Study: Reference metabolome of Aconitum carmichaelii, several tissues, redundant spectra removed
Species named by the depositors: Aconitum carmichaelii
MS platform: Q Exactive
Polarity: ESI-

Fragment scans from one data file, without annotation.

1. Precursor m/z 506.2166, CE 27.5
{"mass": [506.217,154.015,61.988,59.014,191.056,256.107,71.014,446.123,96.970,96.960,137.060,89.024,78.959,160.040,227.065,282.047,393.058,152.026,68.030,67.888],
 "height": [100,23,22,20,19,19,18,17,13,13,13,12,11,11,11,11,11,9,9,9]}

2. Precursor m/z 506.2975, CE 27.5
{"mass": [227.202,278.220,253.093,235.083,61.988,277.219,279.231,276.779,212.990,157.873,408.234],
 "height": [100,20,19,8,7,6,4,4,4,4,4]}

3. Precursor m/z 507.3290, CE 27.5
{"mass": [61.988,279.233,69.070,152.996,78.959],
 "height": [100,16,4,3,3]}

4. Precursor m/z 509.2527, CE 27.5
{"mass": [61.989,337.788,62.040,400.864],
 "height": [100,56,43,43]}

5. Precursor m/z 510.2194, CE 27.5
{"mass": [61.988],
 "height": [100]}

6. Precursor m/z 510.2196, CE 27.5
{"mass": [61.988],
 "height": [100]}

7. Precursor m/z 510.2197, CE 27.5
{"mass": [61.988],
 "height": [100]}

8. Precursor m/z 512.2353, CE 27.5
{"mass": [61.988,59.014],
 "height": [100,3]}

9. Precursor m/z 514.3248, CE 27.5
{"mass": [61.988],
 "height": [100]}

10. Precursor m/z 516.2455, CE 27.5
{"mass": [61.988],
 "height": [100]}

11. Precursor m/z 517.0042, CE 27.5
{"mass": [217.003,59.014,374.992,174.993,359.015,201.026,113.025,175.024,73.030,72.993,85.030,131.035,132.982],
 "height": [100,71,56,31,13,8,5,4,4,3,2,2,2]}

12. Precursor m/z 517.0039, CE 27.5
{"mass": [217.003,59.014,374.992,174.993,359.016,201.025,61.988,457.074],
 "height": [100,69,50,31,13,7,6,3]}

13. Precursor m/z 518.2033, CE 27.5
{"mass": [355.143,340.119,297.101,518.203,312.124,239.035,267.030,356.146,341.121,61.988,190.027,282.053,298.104,205.051,223.061,325.096,254.059,503.182],
 "height": [100,85,57,53,45,22,7,5,4,3,3,3,3,3,3,2,2,2]}

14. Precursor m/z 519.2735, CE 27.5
{"mass": [111.009,241.218,131.030,200.142,159.913,191.087],
 "height": [100,91,64,64,57,57]}

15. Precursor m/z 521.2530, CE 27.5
{"mass": [197.119,179.108,160.943,182.061],
 "height": [100,41,22,21]}

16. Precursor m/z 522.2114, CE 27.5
{"mass": [522.212,474.360,59.014,330.378],
 "height": [100,6,6,5]}

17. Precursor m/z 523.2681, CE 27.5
{"mass": [87.249,54.868,61.988,251.204,148.462,53.194,151.934,166.419],
 "height": [100,96,88,87,87,84,79,77]}

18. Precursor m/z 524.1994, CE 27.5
{"mass": [61.988],
 "height": [100]}

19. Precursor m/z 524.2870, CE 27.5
{"mass": [59.014],
 "height": [100]}

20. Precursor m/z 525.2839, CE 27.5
{"mass": [508.174,234.705,116.824,268.183,115.733],
 "height": [100,95,91,88,82]}

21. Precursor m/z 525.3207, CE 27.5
{"mass": [69.436,152.773,452.271,185.967,313.177],
 "height": [100,93,89,87,81]}

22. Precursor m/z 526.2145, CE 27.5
{"mass": [61.988],
 "height": [100]}

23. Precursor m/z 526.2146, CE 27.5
{"mass": [61.988],
 "height": [100]}

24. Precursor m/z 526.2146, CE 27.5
{"mass": [61.988],
 "height": [100]}

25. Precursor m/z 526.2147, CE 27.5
{"mass": [61.988,59.014],
 "height": [100,6]}

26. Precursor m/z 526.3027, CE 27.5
{"mass": [255.233,505.096,141.852,61.988,82.114],
 "height": [100,94,76,76,69]}

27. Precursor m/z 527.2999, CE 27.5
{"mass": [320.552,137.755,106.003,92.372,117.101,137.363],
 "height": [100,99,92,92,92,84]}

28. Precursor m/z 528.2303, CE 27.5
{"mass": [61.988],
 "height": [100]}

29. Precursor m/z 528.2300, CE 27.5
{"mass": [61.988],
 "height": [100]}

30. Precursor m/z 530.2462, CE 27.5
{"mass": [61.988],
 "height": [100]}

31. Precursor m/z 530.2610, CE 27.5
{"mass": [59.014,420.204],
 "height": [100,4]}

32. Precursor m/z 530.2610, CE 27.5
{"mass": [59.014,530.260,420.202],
 "height": [100,4,3]}

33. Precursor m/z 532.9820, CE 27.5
{"mass": [217.003,59.014,374.992,174.993,146.867,412.968,144.869,130.890,128.892,375.996],
 "height": [100,65,65,32,5,4,4,2,2,2]}

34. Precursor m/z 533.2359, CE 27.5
{"mass": [61.988,59.014],
 "height": [100,6]}

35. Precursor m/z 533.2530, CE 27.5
{"mass": [335.223,59.013,474.308,101.023,59.016,71.013,336.226,271.207,317.212,113.023,85.028,73.028,89.023,289.217],
 "height": [100,18,9,6,6,6,5,5,4,4,4,3,3,2]}

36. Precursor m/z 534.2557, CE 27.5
{"mass": [61.988],
 "height": [100]}

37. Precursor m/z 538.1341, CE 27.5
{"mass": [178.051,340.104,59.014,538.137],
 "height": [100,61,4,2]}

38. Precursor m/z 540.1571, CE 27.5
{"mass": [61.988,59.014],
 "height": [100,4]}

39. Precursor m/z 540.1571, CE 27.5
{"mass": [61.988,59.014],
 "height": [100,4]}

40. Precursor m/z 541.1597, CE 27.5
{"mass": [61.988,59.014],
 "height": [100,5]}

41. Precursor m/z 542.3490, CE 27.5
{"mass": [301.883,210.015,61.988,67.939,150.930,74.046,123.914,123.952],
 "height": [100,90,89,84,84,83,82,77]}

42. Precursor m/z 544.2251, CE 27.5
{"mass": [61.988],
 "height": [100]}

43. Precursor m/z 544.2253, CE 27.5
{"mass": [61.988],
 "height": [100]}

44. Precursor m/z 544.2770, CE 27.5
{"mass": [59.014],
 "height": [100]}

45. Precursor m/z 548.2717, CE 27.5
{"mass": [61.988],
 "height": [100]}

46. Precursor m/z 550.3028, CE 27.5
{"mass": [61.988,59.014,383.452,327.068,221.975,96.961,155.059,148.072],
 "height": [100,86,43,42,37,35,35,33]}

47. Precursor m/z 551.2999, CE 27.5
{"mass": [241.217,279.236,51.195,150.510,103.402,100.337,122.607],
 "height": [100,55,46,45,44,43,43]}

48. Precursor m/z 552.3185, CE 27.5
{"mass": [61.988,59.014,152.996,78.959,209.118,550.453,184.811,134.037],
 "height": [100,35,20,19,13,10,9,8]}

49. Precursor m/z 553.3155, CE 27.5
{"mass": [281.249,61.988,66.036,89.127],
 "height": [100,58,50,46]}

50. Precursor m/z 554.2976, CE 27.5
{"mass": [59.014],
 "height": [100]}

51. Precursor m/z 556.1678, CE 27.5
{"mass": [61.988],
 "height": [100]}

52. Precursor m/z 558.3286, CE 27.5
{"mass": [279.233,253.093,61.988,281.248,280.237,71.014,235.082,101.025,495.281,59.014],
 "height": [100,13,8,6,4,4,2,2,2,2]}

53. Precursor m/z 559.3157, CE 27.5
{"mass": [277.217,502.294,78.959,224.070,152.996,503.298,277.187,61.989,168.043,278.219,474.259,500.085,536.750,59.014,151.199,76.967],
 "height": [100,81,26,9,7,5,5,3,3,3,3,3,3,2,2,2]}

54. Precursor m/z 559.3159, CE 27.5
{"mass": [277.218,502.294,78.959,152.997,242.079,278.221],
 "height": [100,35,8,4,3,2]}

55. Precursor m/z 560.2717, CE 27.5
{"mass": [59.014,432.203,450.213,378.192],
 "height": [100,9,3,2]}

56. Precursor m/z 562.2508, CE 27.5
{"mass": [61.988],
 "height": [100]}

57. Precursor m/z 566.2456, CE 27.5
{"mass": [61.988],
 "height": [100]}

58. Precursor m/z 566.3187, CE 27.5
{"mass": [61.988,152.997],
 "height": [100,2]}

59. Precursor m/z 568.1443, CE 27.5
{"mass": [61.988],
 "height": [100]}

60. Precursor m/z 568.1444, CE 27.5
{"mass": [61.988,59.014],
 "height": [100,2]}

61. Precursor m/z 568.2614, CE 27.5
{"mass": [61.988],
 "height": [100]}

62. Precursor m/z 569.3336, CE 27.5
{"mass": [59.014,61.988,71.014],
 "height": [100,17,2]}

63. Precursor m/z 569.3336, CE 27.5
{"mass": [59.014,61.988,71.014],
 "height": [100,17,2]}
